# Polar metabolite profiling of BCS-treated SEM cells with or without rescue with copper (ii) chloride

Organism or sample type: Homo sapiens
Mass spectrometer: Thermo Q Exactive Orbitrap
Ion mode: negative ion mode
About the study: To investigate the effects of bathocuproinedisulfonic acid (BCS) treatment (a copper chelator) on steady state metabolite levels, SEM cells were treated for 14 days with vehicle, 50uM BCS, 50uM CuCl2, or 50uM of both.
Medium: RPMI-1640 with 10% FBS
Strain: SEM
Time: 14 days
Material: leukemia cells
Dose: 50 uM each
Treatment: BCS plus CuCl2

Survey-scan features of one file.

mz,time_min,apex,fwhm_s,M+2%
372.994,7.29,1.4e5,28,-
420.003,7.29,1.3e5,11,-
135.986,7.29,1.2e5,10,-
241.145,7.29,1.0e5,13,-
151.061,7.32,6.4e5,15,-
105.015,7.32,2.0e5,4,-
163.061,7.32,1.7e5,27,-
321.064,7.32,1.6e5,15,-
189.021,7.32,1.5e5,10,-
226.036,7.32,1.3e5,12,-
750.979,7.32,1.1e5,7,-
449.030,7.32,1.0e5,13,-
265.074,7.34,5.3e5,10,-
276.042,7.34,1.2e5,19,-
185.112,7.34,2.9e5,59,-
375.075,7.34,2.2e5,12,-
239.060,7.34,1.8e5,28,-
127.076,7.34,1.6e5,28,-
185.118,7.34,1.5e5,16,-
264.077,7.34,1.3e5,10,-
606.054,7.34,1.1e5,38,-
303.985,7.34,1.1e5,12,-
122.033,7.34,1.0e5,10,-
267.028,7.36,2.3e5,17,-
253.002,7.37,1.2e6,11,-
115.076,7.37,1.1e6,39,-
142.999,7.37,3.7e5,15,-
330.980,7.37,3.5e5,16,-
169.001,7.37,3.4e5,58,-
304.981,7.37,3.0e5,22,-
157.087,7.37,2.7e5,59,-
297.010,7.37,2.0e5,14,-
246.042,7.37,1.5e5,13,-
124.018,7.37,1.5e5,36,-
235.052,7.37,1.4e5,10,-
249.150,7.37,1.3e5,61,-
112.986,7.37,1.1e5,19,-
87.045,7.39,5.9e5,126,-
394.944,7.39,5.8e5,4,-
812.924,7.39,5.0e5,22,-
